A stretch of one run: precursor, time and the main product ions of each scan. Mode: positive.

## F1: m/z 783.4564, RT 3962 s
165.145	2
184.108	14
264.278	2
277.341	3
279.320	1
305.347	1
319.354	1
340.115	19
341.020	6
342.120	17
389.459	41
390.458	24
407.431	100
408.475	63
409.458	79
470.494	1
526.250	2
599.649	13
600.690	6
619.788	1
641.931	1
723.580	96
724.658	51
739.772	8
763.259	2
764.815	9
765.752	22
766.581	35

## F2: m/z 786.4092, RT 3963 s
125.000	2
184.073	100
294.315	1
313.273	2
339.288	8
367.319	3
392.291	3
395.350	18
423.382	2
448.354	1
786.412	14

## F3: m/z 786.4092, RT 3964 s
183.961	71
184.776	2
294.335	3
313.284	2
339.353	8
364.270	14
367.358	4
390.314	4
391.481	3
392.281	100
393.240	2
395.358	39
410.396	2
420.313	17
423.455	6
446.359	2
448.359	66
474.432	18
476.487	6
645.648	10
725.698	2
726.721	6
767.742	10
768.711	36

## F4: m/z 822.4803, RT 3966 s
183.948	100
395.389	2
409.370	2
437.434	2
441.133	2
451.451	5
462.341	3
465.450	2
479.527	2
521.515	2
523.633	3
535.631	2
548.590	4
549.661	4
551.580	3
637.638	5
639.699	3
642.756	2
681.707	10
699.697	2
724.542	6
740.642	2
762.784	5
763.594	64
779.601	31
803.846	7
804.737	15
805.741	5

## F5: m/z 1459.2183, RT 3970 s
575.522	15
589.704	8
839.556	9
853.585	59
857.574	21
859.648	18
861.526	7
867.516	52
871.492	100
881.501	12
885.609	93
897.607	9
898.741	8
899.611	20
1178.005	10
1179.532	8
1234.248	8
1235.094	11
1249.104	15
1322.342	8
1323.250	15
1337.019	13
1372.012	9
1411.171	22
1424.323	8
1427.093	10
1442.142	9
1443.071	7

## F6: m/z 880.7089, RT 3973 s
183.963	96
184.846	4
279.034	1
453.395	1
592.510	3
599.491	1
624.428	1
697.658	4
738.832	2
739.727	100
793.498	1
798.713	1
820.697	10
821.663	19
822.811	1
836.761	1
837.737	1
861.849	2
862.861	4
863.835	2

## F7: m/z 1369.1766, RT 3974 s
1161.024	3
1175.151	2
1248.242	4
1249.081	19
1263.118	2
1336.519	23
1337.125	100
1337.779	4
1352.949	8

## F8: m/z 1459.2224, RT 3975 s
839.570	2
853.598	3
859.600	2
867.417	6
871.500	10
885.525	9
899.605	2
1160.058	5
1174.129	3
1233.136	5
1234.094	13
1247.340	6
1248.083	17
1261.155	2
1262.215	7
1321.165	6
1322.076	32
1335.271	16
1336.128	100
1336.909	2
1351.525	8
1352.162	25
1353.234	2
1410.081	42
1424.075	37
1425.569	5
1426.196	11
1442.134	5

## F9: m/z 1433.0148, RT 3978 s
561.719	43
612.762	37
809.739	20
823.574	26
827.462	49
831.593	36
833.765	28
835.630	39
841.521	31
845.629	48
847.640	27
850.624	21
853.548	51
859.572	95
860.565	41
867.490	29
868.278	20
871.467	89
872.562	21
873.651	48
885.669	69
1312.963	21
1340.356	22
1373.666	21
1374.382	23
1401.223	29
1416.193	100
1417.061	61

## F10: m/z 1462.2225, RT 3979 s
575.639	13
587.558	22
589.733	14
599.569	16
601.647	25
849.679	10
853.570	7
854.562	18
855.594	10
859.558	9
861.541	74
863.580	37
868.871	16
869.615	13
871.516	11
872.652	36
873.564	69
875.496	100
886.715	25
887.663	16
900.610	9
1236.043	7
1237.098	16
1325.159	27
1339.140	21
1413.147	29
1429.320	10
1444.127	15

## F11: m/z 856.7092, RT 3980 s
184.018	100
184.971	4
186.001	1
592.546	3
599.529	2
600.647	2
715.731	32
796.813	2
797.674	2
837.871	2
838.859	5

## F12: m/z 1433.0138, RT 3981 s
563.646	24
575.534	30
611.601	67
831.278	34
832.554	27
841.641	22
849.644	47
850.581	81
853.534	27
857.529	34
858.613	27
859.728	45
867.711	32
871.707	51
872.670	24
879.704	24
885.686	22
1145.821	29
1160.742	28
1245.239	24
1373.039	63
1375.149	25
1397.170	21
1400.042	39
1401.722	27
1414.487	100
1415.276	99
1416.045	44

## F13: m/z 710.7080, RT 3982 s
283.259	15
297.266	18
311.338	13
325.295	32
409.380	7
411.367	30
423.449	26
437.499	35
439.508	48
451.548	18
465.527	43
467.492	21
479.476	9
493.571	35
495.554	9
507.441	10
521.517	42
535.604	8
549.557	43
565.632	6
650.400	7
652.779	35
654.625	11
655.645	9
675.725	6
691.984	9
692.789	42
693.653	100

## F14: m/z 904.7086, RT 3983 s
183.951	100
184.995	2
309.186	3
577.587	7
578.586	5
592.477	3
594.616	6
603.522	2
605.634	3
621.548	3
628.561	2
647.677	2
721.763	4
762.704	4
763.740	16
817.431	2
822.690	2
843.690	7
844.673	64
845.684	51
846.693	3
860.777	4
861.736	2
868.792	2
869.774	2
885.891	5
886.801	19
887.774	11

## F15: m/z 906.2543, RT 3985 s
125.000	3
147.065	18
149.045	31
167.055	2
184.073	100
185.077	6
207.032	18
209.011	2
221.084	68
225.042	25
239.095	13
266.999	16
281.051	51
285.009	17
295.103	4
299.061	23
324.986	2
326.965	6
341.017	86
344.976	4
355.069	93
359.028	40
400.984	17
415.036	18
418.994	3
429.088	29
475.003	5
489.054	3

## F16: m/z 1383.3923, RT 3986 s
281.036	4
282.086	4
324.945	5
326.032	4
327.117	5
341.047	21
342.016	5
355.052	49
356.061	16
357.112	6
373.118	4
429.191	52
430.134	18
431.212	13
503.182	15
504.201	12
505.024	8
579.370	4
1112.080	5
1162.135	4
1295.994	4
1297.007	5
1318.374	3
1319.156	7
1334.391	51
1335.321	100
1348.046	8
1349.411	29

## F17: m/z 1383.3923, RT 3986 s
282.087	3
325.076	6
327.023	6
341.097	22
355.082	42
356.134	20
371.202	4
415.125	4
429.084	45
430.213	22
445.071	11
503.098	29
504.080	14
577.350	4
652.229	7
727.763	4
741.978	5
771.402	4
859.531	6
964.402	5
1295.071	5
1318.269	5
1333.354	43
1334.284	100
1347.760	9
1348.497	36
1365.407	4
1366.385	7

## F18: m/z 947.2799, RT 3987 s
437.503	14
453.888	12
494.674	12
522.769	16
550.970	13
578.551	13
641.401	18
643.498	15
665.762	21
689.846	12
691.577	18
788.068	17
815.878	23
823.960	12
847.709	12
864.820	54
865.928	42
886.669	22
887.797	77
889.019	37
889.717	20
902.859	12
911.214	45
912.030	47
914.871	18
928.979	100
929.934	89
930.934	25

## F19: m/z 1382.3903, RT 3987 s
281.046	16
324.979	8
326.971	4
341.065	29
355.038	68
358.974	5
371.113	16
429.060	100
445.128	8
503.089	56
577.208	11
756.541	5
799.748	6
807.525	4
857.725	9
858.808	15
947.023	4
1094.206	5
1095.526	4
1206.078	6
1294.026	11
1316.992	6
1331.099	8
1332.510	50
1333.334	96
1346.772	19
1347.462	31
1364.164	11

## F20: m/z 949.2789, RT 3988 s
282.092	13
311.151	25
341.257	34
367.245	18
521.621	14
591.742	21
603.404	14
610.573	19
641.356	23
669.123	15
695.588	12
731.957	15
770.074	16
805.633	27
837.519	21
847.610	16
864.773	43
866.667	29
867.790	44
871.195	48
889.792	21
891.225	15
912.879	17
918.727	44
929.633	34
930.859	85
931.828	100
932.681	24

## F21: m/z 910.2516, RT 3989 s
147.065	42
149.045	64
151.041	19
207.032	26
221.084	93
222.085	37
223.080	48
225.042	41
281.050	60
282.050	34
283.048	46
285.008	20
299.061	25
301.058	22
341.017	69
342.017	50
343.015	88
344.015	28
355.069	66
356.070	60
357.067	100
358.068	33
359.031	29
360.028	23
361.025	39
402.981	19
417.034	22
431.086	32

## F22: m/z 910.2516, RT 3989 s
221.111	3
267.027	6
267.966	4
269.006	6
281.110	8
282.087	6
283.146	10
285.085	3
324.997	3
341.087	17
342.088	14
343.072	24
344.060	9
345.057	6
355.107	34
356.130	29
357.122	48
358.112	18
359.122	14
429.165	43
430.186	47
431.169	100
432.152	49
433.171	34
505.203	7
506.293	3
507.243	3
893.130	9

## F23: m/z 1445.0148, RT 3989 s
549.582	17
575.573	10
603.671	9
658.543	8
825.387	14
827.616	14
828.578	9
843.514	15
846.000	15
853.591	68
854.602	11
869.576	21
870.905	23
871.703	100
872.667	16
873.459	8
879.696	35
881.827	15
897.662	29
921.075	11
1190.186	6
1248.368	6
1343.170	10
1351.261	14
1355.129	8
1357.188	7
1414.412	34
1427.280	18

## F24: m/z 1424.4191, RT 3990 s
547.582	2
548.624	2
549.580	11
550.613	4
575.605	38
576.596	17
577.608	17
601.708	4
602.669	6
603.714	11
604.708	3
805.709	2
821.498	8
822.577	9
823.532	38
824.577	13
825.599	3
831.700	4
832.645	3
833.660	2
849.528	100
850.578	84
851.563	45
859.728	2
875.588	12
876.575	16
877.615	36
878.701	9

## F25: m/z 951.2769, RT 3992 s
306.048	15
313.378	12
355.161	12
509.544	15
535.216	17
546.364	12
551.704	15
554.363	12
651.630	29
689.640	19
748.519	16
767.804	20
816.197	13
852.263	16
863.021	22
864.172	17
865.781	53
866.880	54
890.043	42
892.065	33
892.855	23
893.962	21
915.871	16
916.947	14
919.714	15
933.074	76
934.081	100
936.974	16

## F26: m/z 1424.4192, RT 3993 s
95.085	5
109.101	3
121.101	4
123.116	2
135.116	3
160.157	1
176.991	3
195.004	2
208.972	1
222.928	1
235.156	1
237.220	5
248.953	1
256.958	12
265.253	6
274.968	100
278.254	1
386.197	1
547.468	6
549.486	13
575.501	59
576.505	9
577.510	2
601.518	9
603.532	6
849.462	5
906.069	1

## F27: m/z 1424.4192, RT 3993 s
547.588	4
549.532	5
550.565	2
575.546	36
576.562	11
601.595	6
602.676	2
603.579	4
821.465	10
822.507	3
823.541	17
824.480	4
831.549	6
832.590	1
847.566	2
848.907	6
849.540	100
850.525	29
851.618	2
875.492	20
876.567	5
877.562	11
878.619	3

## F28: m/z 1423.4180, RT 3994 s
547.509	5
549.518	7
573.455	1
574.861	3
575.549	36
576.646	1
601.568	7
603.623	3
821.453	11
822.699	3
823.487	16
831.585	4
845.563	2
847.469	4
848.590	7
849.505	100
850.490	4
851.604	2
857.499	1
873.557	2
874.611	2
875.503	23
876.568	3
877.549	12
1405.146	2

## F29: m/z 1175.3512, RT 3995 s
104.915	2
149.045	2
163.059	4
166.962	2
194.011	1
207.068	5
221.085	2
223.063	5
225.043	3
237.079	100
238.079	20
239.075	13
270.050	2
299.081	2
311.098	5
509.421	2
707.195	2
725.211	2
823.392	2
956.638	2
989.988	2
990.140	2
1037.657	2

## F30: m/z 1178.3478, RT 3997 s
102.855	3
153.864	2
163.060	6
193.184	2
207.070	5
223.064	5
237.079	100
238.079	38
239.075	32
240.077	3
261.220	3
269.984	3
281.962	3
444.246	3
464.993	3
555.574	3
614.386	3
620.774	2
620.822	2
658.369	3
766.153	3
849.100	3
893.664	3
914.362	3
970.785	2
975.478	3
1128.374	3

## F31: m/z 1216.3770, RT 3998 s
563.539	20
578.645	24
581.431	30
585.552	22
594.616	12
607.554	65
608.477	18
609.748	21
610.616	28
611.567	83
614.639	27
629.662	19
630.572	39
640.807	31
656.635	41
665.848	16
668.664	18
681.848	14
725.845	16
878.681	14
879.648	19
891.129	21
1000.937	16
1045.373	18
1129.026	12
1181.326	12
1199.172	100
1200.204	57

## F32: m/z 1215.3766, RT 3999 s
564.409	46
582.611	27
590.556	45
601.557	41
611.776	66
614.433	46
623.505	34
628.659	100
629.647	47
639.441	37
656.598	37
692.940	35
788.499	47
881.407	32
930.759	40
971.149	29
986.127	30
1051.940	26
1062.057	31
1094.992	25
1099.076	35
1119.167	25
1142.450	36
1157.155	42
1173.038	50
1198.135	53
1199.141	42
1199.800	51

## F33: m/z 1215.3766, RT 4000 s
486.544	9
572.469	8
580.575	10
582.687	8
603.623	14
604.511	29
607.599	24
611.518	24
612.558	19
628.470	100
629.415	26
639.614	11
640.551	10
654.666	20
691.636	11
757.913	10
783.576	11
875.474	14
904.482	12
999.710	11
1026.094	10
1027.925	12
1127.160	10
1129.469	14
1156.118	10
1195.813	9
1197.209	38
1197.981	48

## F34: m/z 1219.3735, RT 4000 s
498.383	28
583.609	30
585.691	27
607.690	45
608.543	35
609.565	43
610.430	31
611.650	75
612.465	37
614.589	46
658.708	33
669.774	35
680.971	48
866.182	32
881.726	35
923.080	52
978.057	28
996.917	29
1007.912	34
1131.127	28
1131.898	37
1144.741	50
1157.214	32
1159.852	32
1175.022	51
1176.851	35
1201.221	100
1202.065	28

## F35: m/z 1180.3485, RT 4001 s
597.460	1
907.338	2
908.404	1
909.340	2
1129.311	3
1130.535	23
1131.351	94
1162.206	1
1180.365	100

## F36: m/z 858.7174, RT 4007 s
183.960	100
184.939	23
185.938	8
593.467	2
594.478	1
601.714	1
602.545	1
675.756	1
799.708	2
815.715	1
839.869	2
840.783	4
841.838	1

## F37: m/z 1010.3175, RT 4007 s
98.072	2
116.998	2
132.157	2
163.060	3
184.072	4
207.069	4
213.940	1
221.086	2
237.079	100
244.915	2
281.050	2
303.817	1
311.097	6
320.794	2
438.053	1
491.362	2
505.952	1
669.601	2
854.652	1
883.533	1

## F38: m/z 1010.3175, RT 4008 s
207.053	4
237.029	100
237.812	3
266.979	4
281.001	8
295.107	3
311.090	15
341.055	6
355.093	9
371.166	8
385.139	4
408.400	3
428.336	6
429.175	6
445.216	9
459.237	6
533.334	4
603.645	11
607.307	7
681.279	7
755.403	3
829.256	6
923.015	15
933.940	3
950.067	3
950.966	4
992.119	25
992.992	20

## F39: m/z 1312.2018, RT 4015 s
700.557	1
729.494	2
1029.101	2
1101.070	3
1102.158	4
1102.988	11
1115.138	1
1116.301	2
1117.173	7
1161.977	1
1189.035	4
1190.209	12
1191.043	44
1191.659	2
1204.516	2
1205.194	4
1263.341	1
1277.714	2
1279.084	100
1280.108	2
1294.038	5
1295.137	43
1296.300	2

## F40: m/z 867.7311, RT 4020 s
183.994	4
474.545	2
475.439	3
682.824	1
683.787	2
684.767	4
725.869	2
726.805	3
743.826	6
744.809	1
782.632	3
807.685	28
808.728	100
809.755	2
811.697	4
823.861	4
824.734	3
831.938	1
848.980	2
849.875	8
850.785	5

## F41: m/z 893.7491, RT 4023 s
111.104	2
123.081	2
146.982	13
151.834	2
167.828	3
184.073	100
185.077	11
253.117	3
255.093	2
303.316	2
378.204	3
514.105	3
524.575	6
538.836	2
544.723	3
595.025	3
598.153	2
600.410	3
601.859	2
710.609	4
810.838	3
837.840	2
881.725	3

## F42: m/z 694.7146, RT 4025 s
184.071	3
239.215	2
267.232	3
285.242	3
309.249	7
311.274	10
337.341	5
338.374	7
339.337	3
365.412	3
369.378	4
410.438	3
579.699	3
613.828	3
615.641	3
623.645	3
631.723	13
634.354	9
636.650	78
638.588	3
650.521	3
658.663	6
659.712	12
662.177	3
675.763	6
676.654	100
677.683	26
678.554	3

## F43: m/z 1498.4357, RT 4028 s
600.482	2
601.567	9
743.441	3
754.318	2
871.726	3
875.540	2
876.538	8
877.455	10
878.446	9
879.452	65
880.483	10
881.539	4
895.513	6
896.847	6
897.518	100
898.561	33
899.597	5
900.403	2
903.567	2
904.429	4
905.596	7
923.570	3
924.605	3
1201.339	5
1214.821	3
1215.871	4
1217.883	4
1468.788	2

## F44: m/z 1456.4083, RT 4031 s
325.038	9
341.068	15
355.121	65
429.091	91
445.232	8
503.219	52
576.765	21
577.554	23
578.640	10
579.673	9
601.692	22
603.470	28
604.500	10
605.704	9
850.570	23
851.708	35
852.697	53
853.538	20
854.553	13
877.683	19
878.620	46
879.646	47
880.702	21
881.590	17
1391.183	18
1406.276	49
1407.343	100
1421.430	17

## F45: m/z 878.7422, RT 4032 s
184.051	1
467.521	2
579.598	70
603.663	100
604.621	2
695.833	1
731.690	1
818.921	2
819.760	41
861.018	3
861.809	8

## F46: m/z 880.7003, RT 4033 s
184.001	81
184.940	2
279.032	1
468.490	1
469.441	2
577.648	2
579.531	18
580.561	51
581.561	54
594.649	4
603.631	20
604.660	65
605.640	93
606.566	1
674.924	2
675.778	1
696.749	2
697.815	2
733.738	2
739.777	6
751.847	1
819.799	9
820.765	100
821.732	70
837.656	1
861.752	3
862.919	9
863.840	17

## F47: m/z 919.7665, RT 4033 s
95.874	2
146.981	24
184.073	100
185.076	4
217.099	2
235.281	2
271.973	2
291.122	2
311.235	2
312.137	2
383.297	2
479.406	2
550.590	4
582.301	2
637.477	4
639.141	10
658.526	2
671.159	2
715.656	13
717.709	2
729.834	2
736.646	3
737.641	25
753.182	2
832.587	6
839.233	2
861.631	8
873.891	2

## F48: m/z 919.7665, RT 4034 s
549.504	21
550.637	39
591.588	16
619.755	13
637.359	19
639.165	59
640.220	10
645.484	12
646.691	10
647.756	25
648.719	18
662.856	9
663.642	13
735.747	16
736.728	26
737.802	11
831.888	21
832.614	22
837.782	15
858.842	14
859.736	74
860.717	100
861.748	48
883.849	17
884.947	15
901.010	49
901.876	69
902.822	24

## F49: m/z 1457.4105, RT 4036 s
355.104	7
357.130	3
429.272	7
430.188	4
431.188	4
503.242	4
849.451	3
871.619	3
885.768	4
1174.311	3
1234.102	11
1247.256	6
1248.252	17
1261.446	11
1262.199	27
1321.997	32
1335.548	36
1336.254	100
1351.598	11
1352.360	28
1370.991	4
1409.362	9
1410.220	49
1423.656	16
1424.336	53
1426.166	11
1441.461	7
1442.259	8

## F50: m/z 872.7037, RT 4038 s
183.959	100
184.954	1
504.349	2
590.539	2
608.553	3
615.579	1
616.716	2
687.676	16
731.812	2
810.783	1
812.937	3
813.708	5
814.885	3
829.890	1
836.934	1
853.886	6
854.844	12
855.656	5

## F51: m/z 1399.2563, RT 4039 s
549.502	13
577.504	11
578.558	5
823.462	32
824.484	8
825.456	4
851.408	41
852.562	7
1100.017	4
1101.046	7
1115.173	4
1174.131	3
1175.002	16
1188.187	8
1189.038	26
1203.000	6
1262.175	4
1263.045	27
1275.067	8
1276.319	31
1277.109	100
1292.335	10
1293.143	31
1350.990	36
1365.160	18
1367.178	11
1382.226	6
1383.191	6

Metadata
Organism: Homo sapiens
Instrument: LTQ Orbitrap Velos
Time: 7 hours
Material: Calu-3 2B4 cells
Method: lipidomics, positive mode
Treatment: mock infection
Study: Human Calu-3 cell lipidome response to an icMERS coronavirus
